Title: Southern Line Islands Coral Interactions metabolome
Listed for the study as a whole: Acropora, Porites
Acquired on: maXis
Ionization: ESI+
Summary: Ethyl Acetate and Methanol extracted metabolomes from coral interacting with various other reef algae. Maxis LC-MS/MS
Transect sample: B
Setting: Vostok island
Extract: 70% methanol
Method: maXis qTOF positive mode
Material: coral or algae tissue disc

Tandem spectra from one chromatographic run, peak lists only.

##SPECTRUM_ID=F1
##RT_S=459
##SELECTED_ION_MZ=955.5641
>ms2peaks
* 145.0453 5
* 198.8297 4
* 226.9459 4
* 245.1401 6
* 313.1049 6
* 317.1965 5
* 322.3716 6
* 324.1967 7
* 324.8565 4
* 325.1771 100
* 326.1780 20
* 327.1796 8
* 365.1734 5
* 377.2603 7
* 387.2689 7
* 479.0688 7
* 512.8577 7
* 518.7748 5
* 522.1349 5
* 522.7446 6
* 561.2444 4
* 576.7214 4
* 601.8297 5
* 611.8121 5
* 620.8843 4
* 628.3856 5
* 636.2182 6
* 651.3145 6
* 653.3481 6
* 654.3425 7
* 654.6846 5
* 655.3519 5
* 655.4418 5
* 661.3269 5
* 845.4998 6
* 953.6445 10
END

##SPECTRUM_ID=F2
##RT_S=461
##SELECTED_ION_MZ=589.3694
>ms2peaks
* 115.0568 5
* 135.1173 7
* 209.0727 6
* 224.0493 5
* 236.1644 6
* 255.1433 7
* 259.1039 6
* 264.1098 5
* 268.3120 6
* 283.1199 5
* 285.0892 5
* 285.1428 5
* 286.3099 66
* 287.1588 17
* 287.3137 13
* 288.1082 5
* 288.1623 7
* 289.1477 6
* 290.1761 6
* 307.1598 5
* 316.1653 7
* 323.8809 5
* 325.1750 100
* 326.1796 24
* 359.1484 5
* 365.2260 6
* 368.8982 6
* 401.1582 7
* 472.4172 5
* 481.2748 6
* 511.2039 6
* 547.3265 5
* 549.3353 6
* 555.0835 6
* 574.6478 6
* 587.2339 6
END

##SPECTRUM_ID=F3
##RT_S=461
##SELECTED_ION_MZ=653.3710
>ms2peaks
* 111.0823 38
* 163.1476 46
* 172.1172 45
* 184.0736 41
* 208.1183 41
* 234.0129 37
* 262.1178 36
* 274.1861 50
* 279.1653 36
* 286.3144 40
* 294.2658 44
* 310.0899 37
* 314.1900 37
* 321.1144 41
* 325.1725 100
* 326.1752 35
* 330.1797 36
* 333.1737 49
* 347.1982 38
* 348.2111 44
* 349.1275 35
* 349.2325 59
* 349.2743 39
* 361.7160 39
* 428.0114 50
* 449.2862 36
* 475.2290 39
* 500.9594 35
* 515.2620 37
* 531.3293 39
* 543.3386 39
* 575.2984 40
* 576.3046 55
* 577.2415 37
* 593.3250 66
* 635.3359 97
END

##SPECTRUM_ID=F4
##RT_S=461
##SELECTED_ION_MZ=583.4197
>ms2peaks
* 121.1035 54
* 124.0807 57
* 157.1005 40
* 181.0954 44
* 181.1205 40
* 186.1237 45
* 199.1494 45
* 200.1731 39
* 202.0954 45
* 215.1419 40
* 224.1238 50
* 233.1734 52
* 239.1837 37
* 243.1028 37
* 252.1446 38
* 261.0941 36
* 277.1006 38
* 279.1453 38
* 279.1852 42
* 280.0934 36
* 306.1978 44
* 322.6713 46
* 325.1764 94
* 327.0083 40
* 328.1791 37
* 333.2299 52
* 356.9998 45
* 363.2849 41
* 387.2643 44
* 406.2703 36
* 430.3865 41
* 433.3025 38
* 435.2519 48
* 473.7679 100
* 517.0708 38
* 581.3829 41
END

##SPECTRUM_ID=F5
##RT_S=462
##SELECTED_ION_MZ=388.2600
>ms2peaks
* 76.0658 37
* 89.0363 27
* 115.0523 51
* 121.1009 31
* 128.9831 33
* 129.0851 38
* 133.0911 27
* 139.1093 32
* 143.0835 35
* 146.9966 27
* 148.1083 56
* 149.0976 31
* 155.0851 26
* 161.0896 33
* 165.0929 29
* 166.1185 29
* 167.1023 56
* 167.1245 25
* 175.0021 72
* 176.1034 100
* 191.0925 33
* 193.0012 58
* 194.1138 54
* 195.1083 26
* 198.9806 42
* 206.0529 29
* 212.1239 29
* 216.1242 38
* 228.9917 38
* 239.0541 27
* 259.0267 33
* 276.1219 71
* 277.1135 30
* 292.9081 31
* 295.3145 26
* 341.1817 50
END

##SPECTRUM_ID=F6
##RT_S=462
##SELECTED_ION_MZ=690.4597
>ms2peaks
* 136.0720 2
* 166.1174 2
* 192.9901 2
* 194.1476 3
* 196.2471 2
* 213.0192 2
* 216.0986 2
* 226.9482 2
* 247.1566 2
* 276.1295 4
* 289.2509 3
* 319.1197 2
* 323.2038 2
* 325.1716 6
* 326.7379 3
* 329.1492 2
* 337.9751 2
* 362.2722 3
* 383.3335 2
* 385.1451 2
* 385.2609 3
* 387.1469 13
* 387.2573 4
* 388.1472 3
* 388.2431 100
* 388.2951 3
* 388.3926 2
* 389.2471 23
* 390.2485 6
* 391.2115 4
* 392.3145 4
* 403.2872 3
* 416.2745 2
* 418.2708 2
* 423.1534 3
END

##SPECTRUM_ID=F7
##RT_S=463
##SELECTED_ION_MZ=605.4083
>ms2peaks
* 49.9720 3
* 93.0757 3
* 107.0827 3
* 117.0691 3
* 121.1033 3
* 128.0627 3
* 135.1148 3
* 145.0968 3
* 157.0982 5
* 165.1645 3
* 183.1139 8
* 196.0798 3
* 207.1130 5
* 219.1119 3
* 220.1337 3
* 225.1318 3
* 231.1177 3
* 234.1359 4
* 245.1331 3
* 283.1563 3
* 301.1746 19
* 302.1790 7
* 302.2089 15
* 303.2148 3
* 304.2171 4
* 319.1161 3
* 325.0815 3
* 325.1767 100
* 326.1766 29
* 327.1823 4
* 330.2226 4
* 364.3018 3
* 373.2954 3
* 425.3186 4
* 447.3091 3
* 515.3445 4
END

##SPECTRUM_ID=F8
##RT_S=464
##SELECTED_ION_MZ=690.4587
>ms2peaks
* 173.1320 9
* 229.0314 8
* 246.9913 7
* 262.1687 8
* 276.1971 11
* 282.2100 9
* 291.0348 9
* 300.2058 9
* 307.0379 10
* 323.0685 9
* 325.1748 28
* 326.3754 7
* 327.2209 11
* 332.2011 8
* 333.1995 9
* 358.1668 8
* 362.9135 7
* 364.9829 8
* 387.1472 64
* 387.3022 11
* 388.1588 15
* 388.2448 100
* 389.2502 47
* 390.2510 20
* 391.1402 8
* 391.2624 9
* 392.1317 8
* 392.3099 18
* 403.1703 10
* 405.0267 8
* 425.0357 9
* 443.2278 8
* 453.1890 8
* 674.4168 8
* 674.5616 8
* 688.4672 11
END

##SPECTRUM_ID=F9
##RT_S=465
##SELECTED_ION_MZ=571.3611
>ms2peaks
* 105.0672 29
* 109.0634 30
* 132.9793 36
* 156.0900 32
* 157.1037 27
* 169.1202 26
* 185.0638 27
* 193.1071 26
* 197.1301 29
* 200.1146 35
* 201.1239 45
* 205.0865 27
* 219.1201 28
* 237.1572 50
* 243.1005 35
* 247.2078 27
* 253.2084 28
* 267.1534 27
* 268.1270 32
* 269.1163 28
* 271.1274 28
* 278.1860 32
* 291.2155 27
* 293.1854 32
* 299.6860 31
* 303.1311 27
* 309.1697 30
* 325.1749 100
* 326.1828 53
* 353.2763 29
* 389.2617 27
* 461.3191 27
* 485.4158 35
* 503.3159 38
* 512.2951 27
* 525.3242 35
END

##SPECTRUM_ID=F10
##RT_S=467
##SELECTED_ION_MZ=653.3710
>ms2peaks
* 132.0900 34
* 181.1207 26
* 185.0797 31
* 186.0748 26
* 193.0929 26
* 196.0775 24
* 209.1247 27
* 220.9323 27
* 267.1195 28
* 271.0906 26
* 282.9059 23
* 322.6717 26
* 323.1845 77
* 325.1748 100
* 331.3564 24
* 348.1839 31
* 348.2544 24
* 349.1927 30
* 349.2245 23
* 351.2004 25
* 351.2256 26
* 353.1779 23
* 356.1732 23
* 361.2169 24
* 396.1515 27
* 421.1180 27
* 431.1718 23
* 438.1806 25
* 518.4844 25
* 530.3256 26
* 561.2650 42
* 575.3525 23
* 591.3414 23
* 593.3309 40
* 612.2154 24
* 635.2542 24
END

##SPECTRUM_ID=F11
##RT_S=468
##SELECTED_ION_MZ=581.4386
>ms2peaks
* 91.0545 39
* 119.0872 53
* 149.0952 33
* 159.1154 41
* 169.1009 56
* 171.0900 36
* 171.1149 73
* 174.1132 100
* 175.1174 33
* 183.1199 38
* 187.1132 36
* 207.1232 59
* 221.1600 33
* 223.1422 34
* 228.1705 34
* 251.0586 37
* 251.1785 37
* 259.2033 36
* 261.1520 32
* 276.1837 38
* 277.1718 43
* 277.1985 40
* 279.0157 37
* 279.1182 91
* 279.1643 39
* 282.1813 34
* 283.1066 33
* 288.9603 35
* 289.1938 37
* 325.1726 55
* 343.0919 32
* 344.9193 36
* 349.1685 32
* 491.3883 54
* 492.3940 46
* 579.3716 43
END

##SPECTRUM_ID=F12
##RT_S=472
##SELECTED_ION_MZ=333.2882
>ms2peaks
* 109.0654 16
* 109.0965 9
* 113.0060 11
* 115.0506 14
* 134.0555 13
* 141.0226 12
* 147.1142 11
* 151.0975 11
* 152.0973 9
* 153.0242 11
* 158.1457 14
* 169.1020 9
* 175.0335 11
* 176.1069 12
* 177.9394 9
* 182.1000 12
* 186.9993 12
* 187.1381 11
* 195.0849 19
* 206.1194 12
* 211.1244 10
* 223.1035 12
* 223.9784 9
* 224.1270 100
* 225.0968 11
* 229.1040 10
* 239.0520 11
* 243.1685 9
* 244.2001 11
* 247.8683 11
* 255.0517 9
* 258.9444 11
* 274.2065 11
* 287.1300 11
* 295.1943 10
* 331.2150 10
END

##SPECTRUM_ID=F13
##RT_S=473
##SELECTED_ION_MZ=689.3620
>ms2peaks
* 115.0741 35
* 123.0808 34
* 139.0324 33
* 193.1374 31
* 221.0628 32
* 233.0797 30
* 249.1642 31
* 288.9237 32
* 325.1762 79
* 332.2197 33
* 350.2188 33
* 360.1967 31
* 366.3232 30
* 367.1960 30
* 374.3436 30
* 382.1978 40
* 385.1707 41
* 386.2671 55
* 387.1468 78
* 387.2791 30
* 388.1455 30
* 389.3040 80
* 390.3145 55
* 391.2903 100
* 402.6635 44
* 402.8512 39
* 416.9952 32
* 438.1811 34
* 440.2626 32
* 483.3085 31
* 579.1142 35
* 642.3934 30
* 643.3977 34
* 669.8718 41
* 687.4719 45
* 687.8560 38
END

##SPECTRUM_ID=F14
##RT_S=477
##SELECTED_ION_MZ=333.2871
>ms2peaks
* 70.0919 3
* 95.0898 6
* 109.1035 4
* 110.1178 3
* 119.0842 3
* 121.0624 3
* 121.0974 3
* 123.0811 3
* 131.0038 3
* 131.0471 4
* 136.0774 3
* 136.9262 3
* 137.0939 3
* 142.0743 4
* 150.0878 4
* 152.1028 3
* 154.1196 3
* 165.0197 3
* 165.0935 5
* 173.9008 4
* 178.1310 3
* 193.0908 3
* 194.0766 3
* 195.0893 13
* 206.1198 3
* 206.9952 3
* 209.0794 3
* 210.1080 3
* 211.0641 3
* 223.1069 3
* 224.0175 3
* 224.1283 100
* 225.1255 3
* 226.8236 3
* 306.1956 3
* 331.2117 3
END

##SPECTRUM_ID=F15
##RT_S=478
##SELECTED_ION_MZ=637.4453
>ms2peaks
* 105.0845 46
* 133.0964 42
* 159.1135 36
* 165.1065 35
* 170.9968 56
* 205.0865 37
* 212.1989 37
* 281.1918 43
* 283.1443 40
* 293.1650 38
* 295.1605 44
* 295.2133 38
* 309.1734 39
* 323.2018 38
* 325.1754 61
* 333.1839 43
* 333.2713 38
* 334.2800 36
* 335.2213 49
* 336.1716 40
* 359.1855 36
* 359.6874 38
* 361.1762 40
* 362.2740 44
* 389.3090 38
* 411.1352 46
* 418.0978 44
* 425.8497 39
* 429.2780 41
* 441.2743 36
* 483.7686 38
* 523.3190 38
* 545.3660 100
* 563.4354 40
* 599.2164 51
* 635.4998 50
END

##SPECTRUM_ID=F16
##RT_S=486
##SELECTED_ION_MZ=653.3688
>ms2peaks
* 95.0916 20
* 159.1159 19
* 195.1787 17
* 197.1160 17
* 203.1046 29
* 211.1014 17
* 232.1668 34
* 258.1380 18
* 314.1522 18
* 326.1418 18
* 335.1394 18
* 339.2169 20
* 342.6985 20
* 348.2254 21
* 349.2093 57
* 351.1769 29
* 360.2990 20
* 363.1418 17
* 365.2157 17
* 376.3162 22
* 392.0429 20
* 438.4147 17
* 445.2758 24
* 447.2395 20
* 549.3276 20
* 561.2836 26
* 573.3668 17
* 575.3178 100
* 576.3214 70
* 594.3141 32
* 609.3565 19
* 635.3380 57
* 636.3467 35
* 637.3349 18
* 651.2625 19
* 651.4300 26
END

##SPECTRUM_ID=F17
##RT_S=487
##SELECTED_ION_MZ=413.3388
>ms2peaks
* 107.0873 45
* 112.9960 100
* 114.9845 37
* 123.0831 29
* 123.1185 37
* 130.0644 41
* 138.1281 28
* 153.0193 39
* 153.0587 45
* 171.1139 36
* 177.0565 28
* 179.0191 35
* 185.1125 40
* 218.2076 51
* 229.1132 42
* 259.0086 32
* 261.1129 35
* 269.1741 30
* 273.1168 29
* 275.1282 27
* 278.2291 45
* 305.2173 33
* 319.0784 35
* 330.1806 28
* 339.1815 32
* 357.2528 34
* 365.2537 35
* 369.2083 78
* 369.2472 30
* 370.2117 51
* 371.2119 45
* 372.1750 41
* 392.2163 32
* 397.2780 31
* 410.3807 33
* 411.2642 34
END

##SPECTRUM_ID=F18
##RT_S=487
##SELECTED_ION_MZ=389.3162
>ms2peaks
* 105.0702 45
* 121.1038 100
* 128.9771 41
* 129.0698 64
* 130.9990 93
* 131.0858 55
* 150.0498 55
* 156.9790 42
* 171.0202 49
* 171.9924 37
* 177.1121 51
* 185.0313 43
* 193.1320 38
* 199.0635 51
* 201.1125 48
* 206.9978 44
* 214.1750 58
* 219.0906 47
* 223.0471 50
* 223.1301 49
* 249.1172 66
* 250.1676 53
* 253.0975 44
* 259.1431 41
* 261.1399 43
* 283.2648 51
* 293.1342 50
* 313.1335 52
* 317.1827 44
* 331.1361 40
* 343.2190 48
* 344.1850 45
* 356.1814 40
* 371.2080 43
* 387.2302 48
* 387.3007 47
END

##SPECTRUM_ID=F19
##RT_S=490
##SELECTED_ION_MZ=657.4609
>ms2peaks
* 45.0233 19
* 109.1026 19
* 132.1586 27
* 166.1281 23
* 175.1123 21
* 207.9865 18
* 235.1472 18
* 243.9417 22
* 255.8880 18
* 267.1183 75
* 277.1374 18
* 313.1575 19
* 319.2343 24
* 323.1823 100
* 324.1813 19
* 325.2151 19
* 336.1525 21
* 354.1477 19
* 359.1733 20
* 367.2719 21
* 375.2239 47
* 394.7938 20
* 408.2135 20
* 415.1739 25
* 416.1781 25
* 417.1694 20
* 433.1827 34
* 458.5564 19
* 471.2273 35
* 471.2533 31
* 471.3627 21
* 497.2382 20
* 527.2934 32
* 587.4534 18
* 603.3390 22
* 655.4173 19
END

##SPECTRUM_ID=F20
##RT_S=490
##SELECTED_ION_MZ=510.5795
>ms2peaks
* 106.0700 38
* 109.1015 42
* 118.8689 46
* 134.0715 43
* 135.0781 40
* 153.0560 42
* 153.1643 39
* 161.0572 39
* 173.0273 47
* 177.0562 50
* 181.0474 41
* 181.1180 38
* 197.0758 46
* 198.0746 39
* 219.1726 39
* 223.1329 50
* 225.1114 42
* 226.8858 51
* 250.0286 43
* 254.2789 83
* 265.2175 45
* 282.3133 100
* 291.1843 45
* 295.0758 41
* 317.1487 40
* 351.1389 49
* 361.1526 41
* 369.2067 74
* 400.3578 43
* 449.2867 42
* 467.1718 41
* 473.4045 41
* 493.5511 81
* 494.5475 40
* 507.2922 65
* 508.2943 58
END

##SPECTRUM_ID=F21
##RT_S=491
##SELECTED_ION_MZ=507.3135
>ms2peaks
* 104.1054 44
* 135.0807 28
* 179.0831 29
* 182.0760 27
* 184.0742 31
* 193.0850 28
* 197.0813 29
* 214.0818 31
* 240.2724 27
* 266.1381 27
* 277.1346 36
* 277.2274 28
* 286.3075 28
* 289.1879 27
* 291.2087 31
* 335.2238 39
* 349.1955 30
* 361.1685 28
* 369.2129 34
* 375.2234 39
* 376.2873 27
* 379.1963 29
* 391.3164 38
* 430.3136 29
* 436.3004 29
* 437.1780 28
* 447.2709 27
* 447.3491 29
* 449.2835 33
* 501.1214 32
* 504.3335 36
* 504.4131 38
* 505.2667 35
* 505.3391 100
* 507.3067 43
* 507.3170 46
END

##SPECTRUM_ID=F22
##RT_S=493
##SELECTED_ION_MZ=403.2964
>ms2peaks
* 98.9754 34
* 125.0963 29
* 145.1005 29
* 149.0251 33
* 163.1455 25
* 174.0528 26
* 189.0873 31
* 193.0883 26
* 194.1068 28
* 195.0925 27
* 207.0693 25
* 226.1642 31
* 228.9836 30
* 239.0582 26
* 258.0708 26
* 260.1372 38
* 270.9829 27
* 271.1533 29
* 282.1904 27
* 300.2236 25
* 305.2971 27
* 317.2358 29
* 329.2119 28
* 333.2182 30
* 333.2437 36
* 343.2567 29
* 345.2048 29
* 361.2628 29
* 363.2880 25
* 373.2622 27
* 385.2737 100
* 385.3250 26
* 387.2697 28
* 398.2306 27
* 401.2686 46
* 401.2921 28
END

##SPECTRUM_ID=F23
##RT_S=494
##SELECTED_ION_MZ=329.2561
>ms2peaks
* 105.0681 83
* 110.9756 56
* 113.0590 54
* 114.9909 59
* 116.0326 85
* 119.0843 73
* 119.1123 44
* 122.0870 69
* 123.0787 68
* 133.1021 78
* 137.0960 64
* 145.1053 64
* 161.1282 86
* 172.0863 100
* 175.0099 34
* 182.9901 58
* 184.1119 42
* 184.8824 75
* 189.1694 58
* 196.1057 71
* 197.0461 58
* 203.0648 69
* 210.8209 86
* 211.9987 24
* 215.0817 73
* 216.9745 80
* 230.1778 59
* 235.1659 85
* 247.2139 63
* 258.8868 25
* 261.2331 58
* 267.1565 44
* 273.1694 86
* 282.2138 58
* 298.2198 27
* 301.1969 20
END

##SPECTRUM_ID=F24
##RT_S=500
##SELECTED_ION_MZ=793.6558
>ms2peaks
* 99.9859 17
* 132.0742 20
* 136.0750 18
* 139.0326 25
* 142.8462 19
* 164.1055 18
* 165.1039 18
* 184.0749 36
* 209.0792 17
* 221.1727 100
* 228.1352 19
* 238.1729 17
* 250.1755 51
* 263.1638 22
* 264.0816 26
* 265.1562 21
* 266.1747 43
* 267.2185 20
* 304.3036 20
* 339.3136 20
* 345.2261 30
* 363.1458 19
* 367.1926 21
* 377.1682 23
* 381.1484 23
* 406.2861 17
* 407.3006 20
* 408.3062 17
* 408.7777 19
* 409.1622 17
* 409.3091 17
* 479.3702 20
* 485.2801 19
* 517.3985 23
* 540.3799 23
* 765.5258 18
END

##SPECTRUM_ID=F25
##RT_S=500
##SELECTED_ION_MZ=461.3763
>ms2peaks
* 91.0519 47
* 142.9580 49
* 149.0787 62
* 164.0902 45
* 166.9865 50
* 189.1230 45
* 192.0769 52
* 193.0851 57
* 208.0903 49
* 215.0878 57
* 219.1054 52
* 231.0999 59
* 251.1130 52
* 259.1625 50
* 262.1413 66
* 268.1760 55
* 277.1414 66
* 278.1827 60
* 287.1405 47
* 290.3331 49
* 291.1510 48
* 291.2224 65
* 297.1967 48
* 319.1888 56
* 336.4124 47
* 351.2214 55
* 371.2427 56
* 403.3212 79
* 440.2464 69
* 443.3501 100
* 444.3905 53
* 445.1964 50
* 459.2483 49
* 459.3335 48
* 459.3476 73
* 459.4615 48
END

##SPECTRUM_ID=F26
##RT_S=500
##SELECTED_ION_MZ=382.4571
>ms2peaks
* 95.0878 51
* 107.0791 40
* 120.0788 48
* 123.0434 41
* 125.0964 43
* 133.1010 51
* 134.1040 40
* 137.0193 48
* 139.9140 47
* 152.9529 42
* 158.9930 49
* 161.0273 78
* 179.0964 45
* 189.0108 41
* 193.0878 40
* 210.0934 61
* 225.2046 42
* 239.1199 44
* 241.1618 50
* 242.2727 44
* 243.0509 100
* 245.0782 40
* 247.1766 50
* 253.9977 50
* 255.0519 42
* 272.2296 42
* 295.1928 86
* 312.1623 41
* 322.1685 42
* 329.1508 47
* 331.2187 43
* 338.1853 45
* 343.0931 60
* 345.2066 50
* 349.3083 45
* 363.2220 41
END

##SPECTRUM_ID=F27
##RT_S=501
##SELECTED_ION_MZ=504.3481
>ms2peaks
* 167.1476 19
* 190.1210 17
* 205.1433 16
* 206.1280 20
* 208.1618 18
* 234.1170 22
* 236.1269 100
* 237.1355 16
* 252.1223 19
* 254.1482 37
* 268.1919 16
* 285.0495 17
* 298.3022 16
* 301.2106 20
* 303.1625 16
* 305.1684 28
* 305.2344 19
* 308.7986 17
* 330.2274 17
* 332.1689 40
* 333.1781 16
* 333.2726 18
* 348.2994 16
* 370.0008 18
* 388.2459 20
* 391.3178 16
* 392.2007 21
* 441.2612 17
* 442.3084 17
* 444.3016 50
* 467.3014 19
* 469.3301 16
* 489.7488 17
* 501.3571 31
* 502.2951 22
* 502.3737 23
END

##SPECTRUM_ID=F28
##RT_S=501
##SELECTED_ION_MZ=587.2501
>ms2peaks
* 111.0406 34
* 123.1188 58
* 145.0981 36
* 161.0978 37
* 163.1048 39
* 182.0945 33
* 209.1319 30
* 225.1475 37
* 235.1475 30
* 237.1101 34
* 269.1053 30
* 270.1643 32
* 278.1492 30
* 280.1487 43
* 286.3076 46
* 292.6775 32
* 296.1952 30
* 305.7458 32
* 317.1797 30
* 330.2382 31
* 341.1709 32
* 389.1867 32
* 389.2888 30
* 421.2520 100
* 450.1314 30
* 481.3152 30
* 511.2108 63
* 527.2208 49
* 528.2129 30
* 530.3414 43
* 543.2347 52
* 543.6739 30
* 544.2498 48
* 558.2357 30
* 584.4621 33
* 585.4023 42
END

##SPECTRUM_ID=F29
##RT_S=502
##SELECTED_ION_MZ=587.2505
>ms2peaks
* 173.0952 47
* 178.0930 46
* 185.1309 52
* 187.1431 46
* 205.1001 52
* 226.9455 48
* 239.1591 52
* 243.2114 51
* 262.1049 50
* 263.1209 48
* 271.1220 52
* 271.1656 61
* 280.1580 43
* 294.2046 44
* 303.1232 47
* 309.1688 44
* 310.1354 45
* 312.1260 44
* 327.1270 45
* 331.2184 45
* 335.1200 50
* 350.7284 49
* 353.1704 46
* 373.3267 41
* 375.2481 41
* 421.2661 56
* 483.2168 100
* 511.2159 53
* 528.3366 55
* 529.2255 47
* 529.2988 41
* 544.2275 55
* 584.8772 49
* 585.3843 61
* 585.4187 88
* 585.4861 74
END

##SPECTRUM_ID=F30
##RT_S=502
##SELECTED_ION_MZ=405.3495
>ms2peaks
* 105.0658 19
* 108.0427 20
* 119.0815 20
* 123.0828 17
* 125.1026 15
* 132.9995 19
* 136.0722 14
* 136.9303 15
* 142.0713 18
* 150.0909 18
* 151.0678 14
* 151.0922 15
* 164.0963 21
* 166.0509 13
* 178.1148 68
* 192.1375 26
* 205.1143 19
* 206.1465 34
* 216.1772 15
* 217.1557 19
* 219.1252 16
* 250.1772 100
* 251.0364 14
* 313.2100 16
* 315.2384 13
* 318.2141 14
* 323.1541 17
* 333.2427 17
* 336.1886 18
* 343.1914 16
* 346.2141 18
* 363.2088 18
* 375.1441 15
* 387.2290 16
* 403.2834 28
* 403.3344 40
END

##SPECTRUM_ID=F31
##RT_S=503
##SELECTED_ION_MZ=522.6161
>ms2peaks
* 109.1067 50
* 123.0805 50
* 147.0848 62
* 151.0678 45
* 165.0573 42
* 169.1481 38
* 179.1384 46
* 180.1869 40
* 181.0455 41
* 191.1395 100
* 193.0761 40
* 194.1645 43
* 203.1408 41
* 210.1389 39
* 216.8625 39
* 225.0813 50
* 232.8331 40
* 233.0639 38
* 235.1195 40
* 262.1468 43
* 262.1790 45
* 274.1992 41
* 278.1685 43
* 278.2116 50
* 291.1466 38
* 294.1463 49
* 322.9753 42
* 347.2890 51
* 364.1541 47
* 390.2074 40
* 391.1981 41
* 438.1384 41
* 458.3385 40
* 485.2889 42
* 519.3737 45
* 519.5176 45
END

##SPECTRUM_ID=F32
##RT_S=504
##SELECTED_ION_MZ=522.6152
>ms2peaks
* 167.1041 58
* 179.1037 59
* 192.1423 66
* 195.1363 58
* 215.9722 61
* 219.1487 59
* 220.1546 77
* 221.1864 58
* 221.2309 70
* 233.2254 61
* 246.1471 92
* 247.1224 69
* 250.1856 63
* 252.1968 69
* 254.1712 94
* 259.1358 69
* 267.1036 77
* 277.2628 72
* 281.1106 63
* 301.2063 83
* 303.1507 70
* 319.1910 72
* 326.1700 70
* 351.0488 80
* 356.2553 59
* 391.2813 66
* 394.7457 73
* 406.2086 72
* 449.2986 100
* 457.2608 83
* 479.2433 64
* 480.0003 61
* 494.7285 59
* 500.4870 61
* 513.6004 59
* 519.2814 75
END

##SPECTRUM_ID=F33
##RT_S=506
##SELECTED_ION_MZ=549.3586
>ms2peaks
* 108.9115 36
* 109.1027 41
* 111.0405 39
* 111.0782 34
* 117.0876 34
* 135.0088 35
* 150.0886 45
* 164.9246 37
* 206.1449 42
* 211.2023 36
* 218.1250 37
* 225.0697 38
* 229.1248 49
* 257.1792 41
* 261.1362 39
* 265.1008 47
* 276.1566 42
* 277.1599 38
* 279.1257 37
* 309.2007 38
* 325.0911 35
* 349.2953 47
* 350.2520 35
* 377.1925 77
* 378.2185 36
* 378.3008 35
* 389.1943 42
* 389.2532 37
* 437.2195 78
* 459.2216 47
* 489.3083 100
* 490.3227 60
* 490.4313 36
* 502.6008 39
* 547.3661 51
* 547.4011 44
END

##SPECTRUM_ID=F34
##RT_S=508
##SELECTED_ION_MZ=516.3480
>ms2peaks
* 123.0787 19
* 124.0766 12
* 125.8298 11
* 130.1598 11
* 155.0027 13
* 174.1338 18
* 175.1159 14
* 177.0936 13
* 196.0918 11
* 202.1217 29
* 220.1340 25
* 220.1760 13
* 230.1139 19
* 235.1703 12
* 248.1275 100
* 249.1285 20
* 254.1752 15
* 262.1049 11
* 266.1389 52
* 268.1432 11
* 291.1610 13
* 304.1506 11
* 311.6910 10
* 344.1867 39
* 350.8077 14
* 371.2195 16
* 402.9193 11
* 404.2040 60
* 405.0155 13
* 405.2118 30
* 406.2101 12
* 455.2603 12
* 456.3083 72
* 457.3020 18
* 469.3606 12
* 513.2549 11
END

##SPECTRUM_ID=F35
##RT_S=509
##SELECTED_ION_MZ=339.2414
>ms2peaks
* 95.0834 30
* 116.0517 38
* 135.0665 37
* 137.1284 33
* 152.0603 42
* 157.0809 32
* 165.0242 39
* 169.0913 39
* 172.1173 36
* 177.0667 40
* 177.0879 31
* 179.1199 30
* 179.1385 30
* 183.0571 40
* 205.1145 31
* 209.0124 41
* 209.1160 41
* 210.1131 37
* 214.1104 40
* 219.0665 42
* 224.1031 43
* 227.0596 38
* 261.2165 32
* 292.1971 35
* 293.0756 34
* 295.1953 100
* 296.3320 30
* 303.1026 39
* 306.3127 43
* 310.2408 31
* 313.2036 82
* 324.3227 32
* 329.1933 33
* 331.1990 35
* 332.2228 44
* 337.1968 36
END

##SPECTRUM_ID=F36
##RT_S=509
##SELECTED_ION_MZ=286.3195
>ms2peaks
* 87.8777 20
* 103.0942 19
* 110.1049 30
* 130.1241 35
* 131.1195 24
* 135.1174 25
* 143.0814 24
* 145.1003 26
* 146.1089 41
* 159.1080 29
* 171.1135 22
* 173.1765 34
* 183.1109 25
* 185.1175 17
* 186.1860 23
* 188.0783 22
* 195.1366 19
* 211.1240 26
* 261.1328 17
* 269.1768 21
* 284.2941 100
END

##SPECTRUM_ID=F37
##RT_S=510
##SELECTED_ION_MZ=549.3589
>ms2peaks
* 141.1240 35
* 173.0927 38
* 175.1096 43
* 179.0986 36
* 187.1133 38
* 205.1230 37
* 225.0397 40
* 244.0566 35
* 244.1406 37
* 265.1784 57
* 273.1787 38
* 276.1627 60
* 304.1453 43
* 306.2362 36
* 321.1931 35
* 322.1607 60
* 331.2161 38
* 360.2075 47
* 377.1921 100
* 378.2036 51
* 378.2364 57
* 390.3217 35
* 433.2613 36
* 437.2048 59
* 443.3158 37
* 479.1902 37
* 485.4995 37
* 489.2371 36
* 489.3188 89
* 490.3328 57
* 491.3306 39
* 505.2723 36
* 532.8355 37
* 546.4171 39
* 547.3498 44
* 547.4444 39
END

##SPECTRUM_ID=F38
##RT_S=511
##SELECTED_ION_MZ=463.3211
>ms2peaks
* 120.0849 32
* 121.1035 41
* 122.8974 35
* 137.0584 41
* 139.0790 35
* 143.0742 38
* 166.0972 35
* 169.1533 37
* 179.0639 36
* 184.0493 32
* 194.0896 35
* 203.1125 42
* 209.1245 32
* 215.1775 32
* 232.1281 35
* 250.1511 35
* 265.1037 39
* 277.1735 35
* 283.0831 36
* 292.1936 34
* 306.1803 33
* 315.0762 35
* 333.1556 37
* 333.2542 35
* 335.3316 44
* 337.1564 58
* 351.1783 100
* 353.1949 41
* 371.2284 59
* 373.3435 38
* 399.3544 40
* 402.3032 32
* 432.4328 39
* 461.2658 68
* 461.3499 53
* 461.3808 41
END

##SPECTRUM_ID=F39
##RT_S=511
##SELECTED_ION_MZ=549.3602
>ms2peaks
* 123.0872 49
* 143.0813 49
* 154.0547 56
* 160.0734 62
* 183.1297 55
* 205.1958 54
* 215.0870 54
* 217.0858 51
* 221.1304 49
* 235.0951 55
* 249.1825 94
* 322.1209 57
* 323.1720 48
* 332.2081 66
* 335.1275 51
* 338.2318 54
* 359.7126 54
* 375.7843 55
* 377.1890 69
* 378.2232 52
* 378.3467 48
* 395.3077 53
* 409.1828 52
* 437.2234 49
* 438.2051 71
* 489.3174 69
* 504.2882 55
* 505.2557 100
* 516.3741 55
* 529.5736 51
* 533.2579 52
* 546.3846 79
* 546.6190 54
* 547.3292 61
* 547.3657 87
* 547.4375 53
END

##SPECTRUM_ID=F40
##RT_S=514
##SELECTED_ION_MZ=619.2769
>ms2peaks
* 100.1190 48
* 110.0297 44
* 135.1174 50
* 141.1310 51
* 149.0952 40
* 209.1361 47
* 218.0659 45
* 225.0486 43
* 238.1445 50
* 249.1400 46
* 263.1242 55
* 266.1791 40
* 268.1653 39
* 284.2900 39
* 288.6863 50
* 301.2238 56
* 310.2092 48
* 315.2035 42
* 325.2758 51
* 335.1422 46
* 343.2579 50
* 351.2021 50
* 357.2255 50
* 436.3240 42
* 437.2516 43
* 445.1699 41
* 454.7579 43
* 486.2700 39
* 516.2665 41
* 557.4049 46
* 563.3431 62
* 587.2272 61
* 588.2239 100
* 617.4022 43
* 617.4532 61
* 617.4875 44
END
